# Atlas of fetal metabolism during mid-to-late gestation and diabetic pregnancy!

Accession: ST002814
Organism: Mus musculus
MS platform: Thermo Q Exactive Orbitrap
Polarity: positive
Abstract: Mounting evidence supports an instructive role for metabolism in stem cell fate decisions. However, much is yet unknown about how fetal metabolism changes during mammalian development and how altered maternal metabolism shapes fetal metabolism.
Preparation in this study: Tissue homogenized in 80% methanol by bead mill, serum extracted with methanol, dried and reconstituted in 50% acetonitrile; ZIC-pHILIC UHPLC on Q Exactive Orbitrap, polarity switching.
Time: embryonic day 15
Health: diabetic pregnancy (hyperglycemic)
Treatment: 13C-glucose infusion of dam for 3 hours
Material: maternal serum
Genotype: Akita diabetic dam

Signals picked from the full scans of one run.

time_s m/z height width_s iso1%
287 370.206 2.6e4 34 -
290 202.118 3.8e5 38 11
290 747.268 1.5e5 38 46
290 491.225 1.2e5 28 28
290 133.133 5.7e4 22 -
290 172.040 4.6e4 13 -
290 244.117 3.9e4 72 -
290 513.206 3.9e4 29 -
290 128.070 2.2e4 53 -
290 118.031 2.0e4 19 -
293 302.120 2.9e5 29 19
293 218.138 2.0e5 35 -
293 204.151 1.8e5 29 -
293 283.148 1.3e5 31 -
293 268.148 7.7e4 25 -
293 164.091 4.9e4 85 -
293 184.063 4.8e4 28 -
293 174.123 3.6e4 25 -
293 444.268 3.3e4 41 -
293 434.333 2.8e4 56 -
293 121.063 2.2e4 29 -
293 280.087 2.2e4 25 -
296 211.068 3.9e5 28 14
296 118.068 2.3e5 25 -
296 118.103 2.3e5 19 -
296 118.092 1.9e5 25 -
296 150.037 1.7e5 22 -
296 130.050 1.6e5 35 -
296 338.137 1.5e5 22 34
296 150.010 1.4e5 19 -
296 151.057 1.2e5 25 -
296 150.053 1.1e5 25 -
296 292.149 8.9e4 32 -
296 227.042 7.0e4 28 -
296 150.079 6.9e4 41 -
296 204.042 6.7e4 22 -
296 261.094 6.2e4 41 -
296 150.083 5.2e4 18 -
296 150.032 5.0e4 22 -
296 388.189 4.5e4 25 -
296 150.066 4.5e4 22 -
296 190.082 3.6e4 32 -
296 216.122 3.6e4 81 -
296 198.076 3.4e4 28 -
296 155.106 3.1e4 59 -
299 118.090 3.6e5 25 -
299 118.071 3.0e5 25 13
299 104.053 2.2e5 25 -
299 118.078 2.1e5 22 -
299 361.145 1.7e5 31 18
299 118.093 1.1e5 31 -
299 129.065 9.0e4 9 -
299 172.060 8.3e4 31 -
299 354.147 7.5e4 18 -
299 176.128 6.2e4 35 -
299 102.055 4.4e4 47 -
299 155.045 3.2e4 22 -
299 416.026 2.2e4 35 -
302 243.052 3.1e5 18 14
302 393.175 2.3e5 22 23
302 150.077 1.7e5 25 -
302 118.077 1.4e5 28 -
302 118.096 1.3e5 22 -
302 150.063 8.7e4 28 -
302 431.167 7.6e4 15 -
302 765.224 6.0e4 22 34
302 249.060 5.6e4 22 -
302 188.097 4.6e4 25 -
302 150.069 4.4e4 19 -
302 154.044 3.2e4 69 -
302 188.091 1.9e4 22 -
306 676.207 2.7e5 40 42
306 144.080 2.5e5 25 11
306 150.107 1.7e5 28 13
306 159.091 1.6e5 28 -
306 205.175 1.1e5 25 -
306 150.007 9.2e4 22 -
306 205.106 8.1e4 22 -
306 375.201 6.7e4 25 -
306 205.016 6.6e4 15 -
306 820.263 6.3e4 22 59
306 169.058 5.2e4 25 -
306 389.130 4.5e4 25 -
306 130.064 4.1e4 25 -
306 188.000 3.9e4 25 -
306 160.075 3.8e4 19 -
306 205.077 2.7e4 19 -
306 192.097 2.4e4 22 -
306 299.170 2.1e4 22 -
306 422.202 2.0e4 12 -
309 119.016 1.6e5 22 -
309 278.170 1.2e5 25 -
309 136.042 1.2e5 22 -
309 206.094 9.7e4 25 -
309 170.060 9.7e4 28 -
309 351.165 9.6e4 19 -
309 201.086 7.8e4 22 -
309 308.159 6.9e4 22 -
309 296.126 6.7e4 22 -
309 173.128 6.3e4 66 -
309 373.169 5.9e4 28 -
309 443.227 5.8e4 25 -
309 143.072 4.3e4 22 -
309 182.081 4.1e4 31 -
309 336.191 4.1e4 25 -
309 301.149 3.2e4 34 -
309 221.101 3.0e4 28 -
309 342.201 2.9e4 37 -
309 138.036 2.9e4 19 -
309 142.065 2.8e4 15 -
309 316.161 2.4e4 25 -
309 349.207 2.2e4 19 -
312 367.149 3.7e5 34 27
312 213.123 1.3e5 82 -
312 218.113 1.2e5 25 -
312 118.065 1.1e5 25 -
312 132.065 1.0e5 25 -
312 114.055 9.9e4 22 -
312 116.107 8.9e4 31 -
312 205.081 8.2e4 25 -
312 205.020 7.3e4 31 -
312 212.083 7.0e4 19 -
312 212.104 4.5e4 28 -
312 134.134 4.2e4 25 -
312 134.158 4.0e4 19 -
312 370.159 3.2e4 12 -
312 427.123 3.1e4 19 -
312 245.160 2.7e4 22 -
312 587.091 2.7e4 12 -
312 191.110 2.4e4 46 -
312 199.169 2.4e4 56 -
312 304.247 2.4e4 22 -
312 133.079 1.6e4 15 -
315 129.066 3.1e5 25 -
315 205.067 9.2e4 16 -
315 310.148 8.0e4 28 -
315 426.185 5.1e4 19 -
315 232.117 4.8e4 28 -
315 208.059 4.5e4 22 -
315 250.139 3.9e4 22 -
315 336.175 3.7e4 25 -
315 138.072 3.4e4 25 -
315 138.098 3.1e4 25 -
315 297.289 2.7e4 31 -
315 138.060 2.5e4 13 -
315 325.160 2.4e4 19 -
315 111.055 2.4e4 62 -
315 212.164 2.2e4 40 -
315 169.122 2.0e4 40 -
318 261.144 2.7e5 31 13
318 315.157 2.1e5 37 -
318 157.060 1.4e5 25 -
318 261.084 1.2e5 19 -
318 159.076 1.1e5 27 -
318 295.128 8.7e4 31 -
318 483.118 8.0e4 19 -
318 327.007 6.9e4 47 -
318 245.015 6.9e4 40 -
318 146.027 6.5e4 136 -
318 199.063 6.0e4 25 -
318 509.114 5.3e4 16 -
318 410.123 4.9e4 13 -
318 353.191 4.5e4 31 -
318 613.171 4.2e4 12 -
318 184.071 4.0e4 22 -
318 134.076 3.1e4 25 -
318 182.048 2.8e4 19 -
318 383.143 2.6e4 31 -
318 138.011 2.5e4 19 -
318 191.055 2.5e4 12 -
318 101.060 2.4e4 21 -
318 141.113 2.2e4 31 -
318 190.049 1.8e4 65 -
318 178.035 1.7e4 40 -
321 204.133 3.9e5 25 11
321 147.112 1.4e5 34 17
321 239.007 1.2e5 31 -
321 212.059 1.0e5 31 -
321 279.029 8.7e4 22 -
321 838.201 7.1e4 22 45
321 301.010 6.6e4 31 -
321 335.144 4.5e4 22 -
321 501.054 4.2e4 22 -
321 455.179 4.1e4 21 -
321 322.051 3.5e4 21 -
321 631.108 3.5e4 18 -
321 409.081 3.2e4 12 -
321 142.086 2.9e4 56 -
321 450.094 2.7e4 22 -
321 168.068 2.6e4 75 -
321 212.051 2.5e4 50 -
321 238.128 2.5e4 27 -
321 382.091 2.5e4 12 -
321 538.094 2.4e4 28 -
321 224.185 2.4e4 46 -
321 104.059 2.3e4 31 -
321 82.989 2.2e4 15 -
321 667.085 2.1e4 18 -
321 461.033 2.1e4 15 -
321 76.040 2.0e4 13 -
